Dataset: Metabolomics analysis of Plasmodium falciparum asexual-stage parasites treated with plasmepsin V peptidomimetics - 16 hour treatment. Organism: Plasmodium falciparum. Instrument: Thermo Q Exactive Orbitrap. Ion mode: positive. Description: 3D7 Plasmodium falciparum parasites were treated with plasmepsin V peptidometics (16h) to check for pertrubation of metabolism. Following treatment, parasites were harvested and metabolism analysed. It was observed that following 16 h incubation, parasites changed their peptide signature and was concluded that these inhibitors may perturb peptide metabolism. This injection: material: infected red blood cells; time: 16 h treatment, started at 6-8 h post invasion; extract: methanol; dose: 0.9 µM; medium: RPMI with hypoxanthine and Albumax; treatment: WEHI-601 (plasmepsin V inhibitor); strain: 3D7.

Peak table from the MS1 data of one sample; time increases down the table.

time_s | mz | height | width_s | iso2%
513 | 789.819 | 1.6e5 | 114 | -
513 | 262.645 | 5.9e4 | 12 | -
513 | 782.771 | 4.7e4 | 7 | -
513 | 927.782 | 3.7e4 | 11 | -
514 | 242.100 | 2.9e5 | 15 | -
514 | 1189.719 | 6.4e4 | 31 | -
514 | 251.069 | 6.2e4 | 15 | -
514 | 1024.765 | 5.7e4 | 9 | -
514 | 177.091 | 5.7e4 | 11 | -
514 | 340.203 | 5.0e4 | 18 | -
514 | 717.328 | 4.7e4 | 9 | -
514 | 735.571 | 3.6e4 | 7 | -
515 | 884.792 | 2.5e5 | 113 | -
515 | 302.149 | 1.9e5 | 29 | -
515 | 698.790 | 6.5e4 | 11 | -
515 | 213.177 | 4.1e4 | 9 | -
515 | 185.042 | 3.9e4 | 15 | -
515 | 1179.384 | 3.8e4 | 8 | -
516 | 340.326 | 5.0e4 | 5 | -
516 | 314.280 | 4.4e4 | 21 | -
516 | 160.097 | 4.1e4 | 10 | -
516 | 958.282 | 3.9e4 | 23 | -
517 | 592.798 | 5.9e4 | 23 | -
517 | 874.300 | 4.1e4 | 10 | -
517 | 128.943 | 4.0e4 | 11 | -
517 | 372.249 | 3.8e4 | 6 | -
518 | 915.792 | 1.0e5 | 90 | -
518 | 393.863 | 8.4e4 | 13 | -
518 | 1116.732 | 5.5e4 | 15 | -
518 | 885.793 | 4.8e4 | 11 | -
518 | 843.802 | 4.1e4 | 15 | -
519 | 968.774 | 1.8e5 | 112 | -
519 | 245.095 | 6.1e4 | 10 | -
519 | 329.005 | 5.4e4 | 36 | -
519 | 299.712 | 4.4e4 | 13 | -
519 | 124.087 | 4.2e4 | 14 | -
519 | 239.113 | 4.1e4 | 7 | -
520 | 173.080 | 5.3e4 | 9 | -
521 | 780.799 | 7.4e4 | 6 | -
522 | 215.139 | 1.9e5 | 31 | -
522 | 1021.756 | 7.9e4 | 36 | -
522 | 302.898 | 3.7e4 | 10 | -
523 | 844.774 | 4.6e4 | 10 | -
524 | 227.151 | 5.9e4 | 13 | -
524 | 1231.713 | 5.2e4 | 8 | -
524 | 227.138 | 4.4e4 | 5 | -
524 | 387.248 | 4.0e4 | 23 | -
524 | 128.937 | 3.5e4 | 18 | -
525 | 674.836 | 1.7e5 | 53 | -
525 | 340.190 | 6.4e4 | 12 | -
525 | 843.300 | 6.2e4 | 36 | -
525 | 262.645 | 6.0e4 | 4 | -
525 | 636.791 | 5.7e4 | 9 | -
525 | 497.855 | 5.5e4 | 5 | -
525 | 150.026 | 4.0e4 | 7 | -
525 | 453.238 | 3.6e4 | 12 | -
526 | 1083.754 | 6.4e4 | 30 | -
526 | 612.836 | 5.0e4 | 13 | -
527 | 173.043 | 4.1e4 | 9 | -
528 | 151.061 | 3.0e5 | 11 | -
528 | 957.783 | 1.1e5 | 48 | -
528 | 537.874 | 9.6e4 | 11 | -
528 | 300.203 | 8.6e4 | 8 | -
528 | 1105.738 | 8.0e4 | 21 | -
528 | 669.435 | 6.3e4 | 10 | -
528 | 948.764 | 5.9e4 | 9 | -
528 | 148.039 | 4.2e4 | 6 | -
528 | 296.051 | 3.7e4 | 16 | -
529 | 279.158 | 1.6e5 | 127 | -
529 | 705.837 | 1.6e5 | 113 | -
529 | 343.160 | 1.0e5 | 11 | -
529 | 256.059 | 9.5e4 | 55 | -
529 | 276.195 | 7.9e4 | 46 | -
529 | 212.074 | 6.1e4 | 6 | -
529 | 506.873 | 5.9e4 | 8 | -
529 | 245.186 | 5.4e4 | 8 | -
529 | 452.359 | 4.7e4 | 18 | -
529 | 1011.764 | 4.7e4 | 12 | -
529 | 558.201 | 4.4e4 | 5 | -
529 | 528.854 | 4.3e4 | 13 | -
529 | 917.761 | 4.3e4 | 12 | -
529 | 215.094 | 3.9e4 | 6 | -
529 | 440.249 | 3.9e4 | 8 | -
529 | 1053.759 | 3.8e4 | 27 | -
530 | 114.055 | 3.7e4 | 7 | -
531 | 1094.748 | 1.2e5 | 34 | -
531 | 1032.750 | 6.4e4 | 33 | -
531 | 717.830 | 5.6e4 | 10 | -
531 | 1125.744 | 5.0e4 | 12 | -
531 | 158.154 | 4.7e4 | 19 | -
531 | 1095.246 | 4.0e4 | 5 | -
532 | 769.810 | 1.0e5 | 61 | -
532 | 1220.720 | 8.0e4 | 32 | -
532 | 159.149 | 4.5e4 | 10 | -
532 | 128.972 | 3.7e4 | 11 | -
532 | 250.118 | 1.1e5 | 117 | -
532 | 1011.264 | 5.1e4 | 12 | -
533 | 340.302 | 7.7e4 | 29 | -
533 | 801.812 | 5.2e4 | 15 | -
533 | 581.836 | 4.8e4 | 7 | -
